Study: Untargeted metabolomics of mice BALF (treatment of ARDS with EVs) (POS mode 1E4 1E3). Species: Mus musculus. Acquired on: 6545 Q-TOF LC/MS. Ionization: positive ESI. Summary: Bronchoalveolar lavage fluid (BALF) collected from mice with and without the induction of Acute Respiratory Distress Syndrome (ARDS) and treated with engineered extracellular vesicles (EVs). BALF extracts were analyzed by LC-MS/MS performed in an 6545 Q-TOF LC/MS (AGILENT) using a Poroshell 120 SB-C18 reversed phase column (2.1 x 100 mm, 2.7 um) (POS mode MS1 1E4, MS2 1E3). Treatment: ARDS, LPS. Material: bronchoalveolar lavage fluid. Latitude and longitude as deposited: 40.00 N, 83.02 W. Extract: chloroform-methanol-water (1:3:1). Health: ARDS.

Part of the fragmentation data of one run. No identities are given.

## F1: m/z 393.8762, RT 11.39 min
strong (>30%): 393.8755
medium (5-30%): 262.1242
weak (<5%): 89.0599 111.0413 140.0309 144.0728 233.0723 263.1234 350.1831 379.1925

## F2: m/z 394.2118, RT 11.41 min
strong (>30%): 394.2111
weak (<5%): 243.1524 373.7281 374.2348

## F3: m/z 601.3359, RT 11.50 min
strong (>30%): 601.3321
weak (<5%): 89.0618 342.6976 390.8839 412.2202 571.3477 593.3416 598.1644 598.2684

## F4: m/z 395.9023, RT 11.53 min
strong (>30%): 395.9019
weak (<5%): 80.0557 89.0594 133.0877 177.1155 188.1026 232.1286 254.1476 345.8673 389.2516

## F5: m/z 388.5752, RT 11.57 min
strong (>30%): 89.0582 102.0648 133.0880 155.1003 177.1109 199.1235 221.1419 243.1550 265.1672 287.1762

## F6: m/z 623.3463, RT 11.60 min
strong (>30%): 623.3463
weak (<5%): 133.0866 210.1187 328.1726 615.3691 617.2756 617.3737 619.2767 620.9763 621.1829

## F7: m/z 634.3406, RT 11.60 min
strong (>30%): 634.3382
weak (<5%): 584.4694 598.1682 604.3679 604.8649 627.3488 629.7487 631.3392 632.1602 632.4261

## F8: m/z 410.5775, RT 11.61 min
strong (>30%): 89.0613 90.0660 133.0874 199.1278 221.1382 243.1561 331.1943 345.8654 404.2513 405.2115

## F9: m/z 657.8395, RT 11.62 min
strong (>30%): 657.8398
medium (5-30%): 634.3345 634.8366
weak (<5%): 471.9790 619.5238 635.3397 639.4949 655.7198 655.8643 655.9882

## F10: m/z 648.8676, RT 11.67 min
strong (>30%): 648.3659 648.8674

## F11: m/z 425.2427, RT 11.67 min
strong (>30%): 89.0599 132.0551 133.0869 210.1185 221.1403 232.1284 254.1458 316.8553 331.1907 419.2592

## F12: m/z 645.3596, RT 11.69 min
strong (>30%): 645.3577
weak (<5%): 144.0727 188.1052 199.1454 241.1245 615.3594 631.4753 637.3708 639.2999 643.0426

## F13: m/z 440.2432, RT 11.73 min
strong (>30%): 440.2430
weak (<5%): 89.0579 111.0416 243.1265 254.1443 298.1685 345.8441 364.9813 386.2140 410.9073

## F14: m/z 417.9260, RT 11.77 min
strong (>30%): 417.9259
medium (5-30%): 265.1696
weak (<5%): 131.0719 155.1024 177.1120 220.1283 221.1397 243.1522 287.1780 309.1920

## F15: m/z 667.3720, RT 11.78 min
strong (>30%): 667.3714
weak (<5%): 244.8596 353.2140 446.4055 609.9402 623.3455 637.3655 645.3441 658.6078 659.3909

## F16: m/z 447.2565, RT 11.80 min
strong (>30%): 447.2565
weak (<5%): 144.0793 146.0943 199.1259 243.1528 254.1454 381.8680 440.9263 441.2550 441.2820

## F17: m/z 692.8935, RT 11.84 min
strong (>30%): 692.8935
weak (<5%): 89.0608 175.0567

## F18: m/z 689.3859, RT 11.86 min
strong (>30%): 689.3843
weak (<5%): 569.6822 659.8878 673.9241 677.2866 679.1162 683.4534 684.3365 685.0676 685.7875

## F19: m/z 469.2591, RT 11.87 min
strong (>30%): 469.2591
weak (<5%): 89.0625 144.0771 188.0959 210.1165 243.1224 389.2066 434.2549 453.2434 461.9254

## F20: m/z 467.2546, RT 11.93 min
strong (>30%): 467.2520
medium (5-30%): 461.9512
weak (<5%): 199.1245 243.1463 265.1618 300.1931 309.1958 315.2069 447.2722 460.9175

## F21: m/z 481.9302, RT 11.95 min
strong (>30%): 481.9307
weak (<5%): 117.0877 133.0861 199.1042 331.2013 353.2239 461.9441 462.2889

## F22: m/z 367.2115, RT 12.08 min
strong (>30%): 367.2094
medium (5-30%): 89.0602 190.0988 221.1398 233.7899 243.1551 265.1644
weak (<5%): 80.0533 252.7145 263.1393

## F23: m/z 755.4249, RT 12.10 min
strong (>30%): 755.4229
weak (<5%): 83.0504 210.1212 254.1400 614.7156 725.9280 748.3505 752.0248 753.0272 753.3463

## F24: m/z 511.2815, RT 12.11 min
strong (>30%): 511.2805
medium (5-30%): 67.0163 89.0605 133.0853
weak (<5%): 102.0692 111.0456 177.1080 233.0722 254.1405 496.6010

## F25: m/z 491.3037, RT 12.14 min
strong (>30%): 491.3048
weak (<5%): 133.0860 177.1129 199.1292 221.1397 243.1520 265.1673 287.1788 309.1934 353.2208

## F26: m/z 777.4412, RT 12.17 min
strong (>30%): 777.4371
weak (<5%): 232.1302 284.1389 646.6798 662.9270 673.8730 747.4404 747.9377 773.3659 774.2469

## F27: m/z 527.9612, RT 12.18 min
strong (>30%): 527.9614
weak (<5%): 177.1102 243.1163 286.1271 287.1534 441.2696 479.4806 512.9444 520.6298 521.6186

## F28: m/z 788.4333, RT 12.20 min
strong (>30%): 788.4319
medium (5-30%): 758.4648
weak (<5%): 730.4569 758.9606 768.1505 778.7949 779.4345 783.7699 786.1845 786.3412

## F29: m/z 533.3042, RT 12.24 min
strong (>30%): 533.3037
weak (<5%): 89.0580 124.0786 175.0839 504.2815 512.6197 513.3018 518.6315 519.2852 528.0076

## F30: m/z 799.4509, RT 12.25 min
strong (>30%): 799.4502
weak (<5%): 133.0834 231.1234 587.9063 759.9377 769.4459 769.9472 787.6942 789.5350 797.0947

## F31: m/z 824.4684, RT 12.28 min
strong (>30%): 824.4711
weak (<5%): 823.9666 824.1586

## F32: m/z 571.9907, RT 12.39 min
strong (>30%): 571.9959
weak (<5%): 133.0559 133.0871 242.1243 300.8581 316.1213 556.3031 557.6668 565.3489 565.6530

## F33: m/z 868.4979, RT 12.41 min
strong (>30%): 868.4980
weak (<5%): 867.4649 867.5482 868.0081 868.2628 868.8530

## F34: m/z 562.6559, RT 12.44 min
strong (>30%): 562.6547
weak (<5%): 133.0860 190.8476 309.1861 468.9319 485.1774 543.3260 557.3333 557.6540

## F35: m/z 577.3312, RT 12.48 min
strong (>30%): 577.3303
weak (<5%): 89.0583 102.0675 131.0708 133.0836 220.1283 263.1360 321.8377 562.6888 572.3270

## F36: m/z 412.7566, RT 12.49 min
strong (>30%): 412.7578
medium (5-30%): 133.0854 177.1114 199.1301 243.1520 265.1660
weak (<5%): 89.0596 250.8249 382.8939 397.2391

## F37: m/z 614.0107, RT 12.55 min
strong (>30%): 614.0096
weak (<5%): 262.1310 408.2298 507.8167 562.8876 594.0244 594.3608 594.7037 602.0019 609.6721

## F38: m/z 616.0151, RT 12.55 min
strong (>30%): 616.0151
weak (<5%): 544.9164 595.3455 600.3334 608.9995 614.0673

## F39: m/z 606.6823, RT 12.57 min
strong (>30%): 606.6812
weak (<5%): 129.0301 133.0856 175.0995 205.1069 532.9714 586.6843 587.0038 591.9802 602.0135

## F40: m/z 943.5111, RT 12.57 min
strong (>30%): 943.5110
medium (5-30%): 920.5046
weak (<5%): 131.0739 787.7968 799.0576 818.8390 874.9767 913.0403 921.0073 929.6107

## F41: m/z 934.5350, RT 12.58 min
strong (>30%): 934.5363
weak (<5%): 878.8250 922.8543 931.8883

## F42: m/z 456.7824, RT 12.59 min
strong (>30%): 456.7825
medium (5-30%): 221.1390
weak (<5%): 89.0615 133.0877 177.1139 199.1255 265.1681 279.8432 309.1928 323.8709

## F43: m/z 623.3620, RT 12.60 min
strong (>30%): 623.3618
weak (<5%): 89.0597 133.0877 309.1715 608.6999 616.6797 617.6848 617.8026 618.7298 620.8499

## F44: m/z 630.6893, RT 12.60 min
strong (>30%): 630.6888
medium (5-30%): 89.0590
weak (<5%): 67.0149 73.0666 111.0424 133.0857 175.0559 195.0621 565.0125 615.3328

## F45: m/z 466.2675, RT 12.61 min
strong (>30%): 466.2672
medium (5-30%): 243.1532 462.2768 462.5287
weak (<5%): 213.7862 214.1266 263.1329 428.7481 451.2712 461.2724

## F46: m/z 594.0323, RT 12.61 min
strong (>30%): 594.0299
weak (<5%): 133.0862 177.1130 199.1234 221.1409 243.1531 441.2700 464.2868 529.3218 588.3660

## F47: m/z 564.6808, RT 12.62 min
strong (>30%): 564.6796
medium (5-30%): 243.1527
weak (<5%): 80.0540 89.0608 133.0891 221.1368 265.1636 309.1897 419.2499 441.7719

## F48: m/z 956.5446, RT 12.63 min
strong (>30%): 956.5493
weak (<5%): 955.9377 956.0486 956.4094

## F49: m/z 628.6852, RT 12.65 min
strong (>30%): 628.6831
medium (5-30%): 608.7085 609.0392
weak (<5%): 95.0491 133.0862 609.3915 623.0396 625.8217 625.9222 627.0626

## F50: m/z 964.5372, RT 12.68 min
strong (>30%): 964.5354
weak (<5%): 611.4935 685.8892 742.2638 885.6978 925.8635 932.5193 932.6363 962.5676

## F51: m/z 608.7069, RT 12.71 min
strong (>30%): 608.7074
weak (<5%): 89.0618 133.0875 177.1127 199.1243 221.1408 243.1571 265.1702 309.1944 397.2389

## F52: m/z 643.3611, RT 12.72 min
strong (>30%): 643.3611
medium (5-30%): 623.3822
weak (<5%): 545.8919 610.8710 623.7077 623.7343 624.9896 637.0318 638.0436 640.3366

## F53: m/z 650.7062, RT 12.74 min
strong (>30%): 650.7048
medium (5-30%): 630.7145 631.0439
weak (<5%): 133.0827 177.1149 219.1177 326.2141 647.1053 647.4474 647.8688

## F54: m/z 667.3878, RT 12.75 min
strong (>30%): 667.3874
weak (<5%): 133.0839 177.1118 493.2637 529.3004 543.9741 651.3592 651.6790 663.8196 665.6860

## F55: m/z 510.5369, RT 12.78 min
strong (>30%): 510.5375
weak (<5%): 495.2948 495.7952 496.0387 496.3021 498.3288 500.7615 505.5154 506.2857 506.7842

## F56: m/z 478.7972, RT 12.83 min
strong (>30%): 478.7963
medium (5-30%): 133.0867 265.1644
weak (<5%): 124.0840 155.0993 221.1388 294.8513 309.6999 339.2135 353.2248

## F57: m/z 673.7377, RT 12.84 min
strong (>30%): 673.7361
medium (5-30%): 667.3705
weak (<5%): 89.0591 133.0858 155.1034 221.1388 232.1273 595.3536 629.3937 670.9938

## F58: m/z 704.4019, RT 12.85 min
strong (>30%): 704.4022
weak (<5%): 177.1108 628.2582 682.7226 689.3819 692.0894 697.4041 700.7021 701.3179 702.1002

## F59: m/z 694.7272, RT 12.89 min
strong (>30%): 694.7231
weak (<5%): 366.2170 617.9957 654.8186 664.3881 673.0413 680.0435 680.3614 687.5608 691.3306

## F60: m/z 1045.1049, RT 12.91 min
strong (>30%): 1045.1019
weak (<5%): 822.0513

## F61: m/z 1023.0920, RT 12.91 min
strong (>30%): 1023.0922
weak (<5%): 1021.0824

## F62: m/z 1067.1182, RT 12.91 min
strong (>30%): 1066.6150 1067.1176
weak (<5%): 1066.8677 1067.3273 1067.4307

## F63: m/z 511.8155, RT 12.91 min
strong (>30%): 511.8176
medium (5-30%): 177.1137 265.1654 309.1940
weak (<5%): 124.0813 221.1379 243.1536 324.2068 367.9000 397.2470

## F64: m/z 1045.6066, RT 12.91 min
strong (>30%): 1045.6068
weak (<5%): 89.0585 886.5639 1042.7145 1043.2664

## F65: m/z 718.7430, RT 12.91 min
strong (>30%): 718.7434
weak (<5%): 133.0871 517.3035 693.3368 697.0677 701.0633 714.5734 716.5104 717.1343

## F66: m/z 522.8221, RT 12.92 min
strong (>30%): 522.8216
weak (<5%): 89.0574 131.0715 177.1151 199.1260 221.1411 243.1524 287.1765 296.7811 323.8675

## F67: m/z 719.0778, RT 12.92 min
strong (>30%): 719.0773
weak (<5%): 199.1271 698.7010 704.0410 704.0654 713.1571 713.3315 713.6124 715.7141 717.4494

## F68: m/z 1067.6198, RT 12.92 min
strong (>30%): 1067.6187
weak (<5%): 959.0760 999.9028 1062.9053

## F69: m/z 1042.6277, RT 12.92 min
strong (>30%): 1042.6277
weak (<5%): 133.0867 287.1475 319.1764 694.4132

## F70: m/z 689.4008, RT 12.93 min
strong (>30%): 689.4019
weak (<5%): 177.1166 557.1479 654.0584 660.7240 683.7301 683.8764 686.2560 687.2231 687.3419

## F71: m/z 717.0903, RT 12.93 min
strong (>30%): 717.0900
weak (<5%): 188.1042 639.3650 664.7230 675.4960 696.7452 703.8362 708.6607 710.7686 711.7458

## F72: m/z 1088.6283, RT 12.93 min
strong (>30%): 1088.6305
weak (<5%): 911.0657 1086.3447

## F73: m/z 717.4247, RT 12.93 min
strong (>30%): 717.4227
weak (<5%): 89.0595 210.1182 441.2521 673.5435 704.1580 711.7572 712.3814 714.6750 714.8379

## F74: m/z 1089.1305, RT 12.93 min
strong (>30%): 1089.1310
weak (<5%): 912.0034 1086.9788 1087.5753

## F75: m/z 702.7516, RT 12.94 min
strong (>30%): 702.7479
weak (<5%): 463.2856 577.3340 650.4762 667.3892 673.6371 693.2081 697.3974 697.6525 700.2161

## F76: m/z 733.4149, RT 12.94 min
strong (>30%): 733.4178
weak (<5%): 695.9949 712.0671 715.1188 728.5457 728.9874 730.5951 731.3082 731.8068 731.9080

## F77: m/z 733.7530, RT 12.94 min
strong (>30%): 733.7530
weak (<5%): 138.1341 353.1979 613.2021 678.5196 719.0461 729.7335 731.2847 731.8368 731.9447

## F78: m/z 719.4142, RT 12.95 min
strong (>30%): 719.4111
weak (<5%): 444.2500 706.8315 707.2254 708.2620 710.6995 713.1866 713.2828 715.1786 716.3030

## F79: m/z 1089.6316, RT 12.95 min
strong (>30%): 1089.1306 1089.6318
weak (<5%): 1089.5336 1089.8766 1089.9908

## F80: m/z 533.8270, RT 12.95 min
strong (>30%): 533.8282
weak (<5%): 89.0620 133.0876 177.1130 221.1385 243.1496 265.1682 323.8678 375.7268 528.8142

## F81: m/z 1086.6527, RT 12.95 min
strong (>30%): 1086.6526
weak (<5%): 89.0604 1071.8649 1084.1871 1084.2732 1084.5077 1084.9025

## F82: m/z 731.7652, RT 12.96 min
strong (>30%): 731.7657
weak (<5%): 117.0921 232.1293 625.3510 677.6429 685.8823 698.5350 705.9919 729.8041 730.1241

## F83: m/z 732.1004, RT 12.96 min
strong (>30%): 732.1006
weak (<5%): 210.1143 254.1441 696.0959 718.6221 726.0917 728.2141 728.6928 729.4521 730.3476

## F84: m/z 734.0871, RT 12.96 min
strong (>30%): 734.0854
weak (<5%): 655.5472 694.8082 719.0516 720.9764 721.7762 725.2855 729.1420 730.9145 731.9708

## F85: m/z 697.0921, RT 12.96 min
strong (>30%): 697.0924
weak (<5%): 117.0888 155.1013 199.1276 221.1375 688.4747 691.0070 692.1644 692.3702 693.4329

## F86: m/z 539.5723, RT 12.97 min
strong (>30%): 539.5726
weak (<5%): 89.0586 133.0861 206.7771 210.1166 253.1297 287.1739 534.3165 534.8196 536.9872

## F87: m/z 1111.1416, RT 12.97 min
strong (>30%): 1111.1426
weak (<5%): 1109.4093

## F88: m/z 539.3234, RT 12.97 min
strong (>30%): 539.3230
weak (<5%): 102.0695 155.0988 199.1255 221.1373 265.1642 316.8552 425.2628 534.5906 534.8102

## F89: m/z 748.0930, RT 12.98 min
strong (>30%): 748.0930
weak (<5%): 349.1024 399.6583 671.5908 673.3384 717.0315 728.7330 733.7255 735.1414 745.8105

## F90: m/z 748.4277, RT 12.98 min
strong (>30%): 748.4276
weak (<5%): 67.0151 134.0860 609.3083 733.7453 733.9760 742.4698 746.4426 746.7161

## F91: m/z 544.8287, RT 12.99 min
strong (>30%): 544.8312
medium (5-30%): 133.0875
weak (<5%): 89.0607 177.1115 221.1389 243.1499 265.1662 309.1954 375.7289 397.2427

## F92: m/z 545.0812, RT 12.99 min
strong (>30%): 545.0821
weak (<5%): 89.0610 133.0851 147.0975 177.1134 221.1371 265.1663 397.2425 470.9592 542.2081

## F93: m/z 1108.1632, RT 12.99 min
strong (>30%): 1108.1631
weak (<5%): 67.0121 1078.2881

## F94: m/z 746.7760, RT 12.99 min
strong (>30%): 746.7753
weak (<5%): 73.0638 254.1448 574.7599 611.7380 739.5981 740.7503 741.0942 743.0638 744.0059

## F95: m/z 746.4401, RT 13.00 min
strong (>30%): 746.4392
weak (<5%): 188.0997 678.2164 682.5247 684.2048 716.4935 726.6466 726.7515 741.1227 743.1784

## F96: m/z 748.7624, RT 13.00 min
strong (>30%): 748.7625
weak (<5%): 666.3845 669.0688 733.7518 734.0833 737.4627 740.3750 740.5164 742.9803 745.9402

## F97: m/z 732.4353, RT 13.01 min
strong (>30%): 732.4346
weak (<5%): 89.0604 133.0871 265.1487 669.6185 717.9755 721.6588 724.5310 726.8102 730.4941

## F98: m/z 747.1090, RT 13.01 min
strong (>30%): 747.1093
weak (<5%): 89.0585 166.0906 627.8050 688.0481 731.0506 741.5336 742.8712 744.4142 745.2029

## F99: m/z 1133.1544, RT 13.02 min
strong (>30%): 1133.1538
weak (<5%): 1075.8071 1116.7981 1130.5201 1130.7263

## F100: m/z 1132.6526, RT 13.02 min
strong (>30%): 1132.6532
weak (<5%): 1126.1682

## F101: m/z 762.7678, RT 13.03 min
strong (>30%): 762.7684
weak (<5%): 668.7849 722.9949 748.4279 752.2104 755.2178 757.7535 758.2626 758.9427 760.4249

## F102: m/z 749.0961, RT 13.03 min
strong (>30%): 749.1017
weak (<5%): 626.3484 685.9721 725.8611 730.4230 734.9340 740.5084 743.8441 744.6082 745.8135

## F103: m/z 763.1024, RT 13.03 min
strong (>30%): 763.1031
weak (<5%): 118.0958 318.8675 646.7612 748.0826 749.3772 753.7778 756.7487 760.4984 760.7024

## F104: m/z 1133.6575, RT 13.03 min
strong (>30%): 1133.6581
weak (<5%): 598.0015

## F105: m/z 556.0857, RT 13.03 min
strong (>30%): 556.0865
weak (<5%): 133.0560 133.0845 155.0976 221.1413 243.1476 398.2514 441.2719 485.2965 523.3781

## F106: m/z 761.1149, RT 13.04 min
strong (>30%): 761.1164
weak (<5%): 89.0606 368.2077 750.1371 755.7813 757.7746 758.0063 758.8799 758.9580 759.5289

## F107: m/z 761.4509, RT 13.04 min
strong (>30%): 761.4511
weak (<5%): 558.9581 742.7808 752.0334 755.0524 755.4237 755.7710 756.0936 757.3004 757.9862

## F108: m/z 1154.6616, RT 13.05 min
strong (>30%): 1154.6639
weak (<5%): 472.9587 536.3173 1102.9630 1132.1707 1138.4603 1150.6278 1152.1348 1152.2773 1153.0143

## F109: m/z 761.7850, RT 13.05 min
strong (>30%): 761.7840
weak (<5%): 89.0600 726.8060 750.3373 752.9322 753.2557 756.1027 758.2513 758.5322 759.4789

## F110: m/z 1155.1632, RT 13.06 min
strong (>30%): 1155.1666
weak (<5%): 1132.6199 1133.1438 1150.1077 1150.9664 1152.3010 1152.4193 1152.9414

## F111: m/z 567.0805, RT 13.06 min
strong (>30%): 567.0839
weak (<5%): 73.0637 133.0862 210.1179 221.1427 243.1474 397.2393 551.8151 555.7612 559.7630

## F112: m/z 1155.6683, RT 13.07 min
strong (>30%): 1155.6663
weak (<5%): 205.1650 265.7265 624.4881 813.9618 936.8127 1143.0793

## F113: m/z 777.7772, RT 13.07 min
strong (>30%): 777.7759
weak (<5%): 671.5374 759.5913 771.4839 771.6787 774.2991 774.8851 775.4750 776.0943 776.2111

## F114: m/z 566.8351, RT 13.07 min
strong (>30%): 566.8392
weak (<5%): 124.0825 199.1265 243.1495 287.1707 441.2682 456.2865 502.4849 544.6646 562.5981

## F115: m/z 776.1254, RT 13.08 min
strong (>30%): 776.1243
medium (5-30%): 773.6931
weak (<5%): 689.8385 761.6667 768.8124 771.1713 771.5528 772.4029 773.9285 774.5246

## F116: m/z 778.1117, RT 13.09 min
strong (>30%): 778.1121
weak (<5%): 715.6306 738.1517 759.9283 766.4880 773.1158 774.0664 774.5959 776.1096 776.5477

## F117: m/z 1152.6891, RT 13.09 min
strong (>30%): 1152.6860
weak (<5%): 1083.4690 1094.7914 1112.9014 1141.4100 1146.1909 1147.7894 1150.4579 1150.7983 1151.1177

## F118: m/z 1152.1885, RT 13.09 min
strong (>30%): 1152.1862
weak (<5%): 280.9984 694.3209 1111.5767 1145.4733 1145.5189 1146.3635 1149.7379 1150.3000 1150.4893
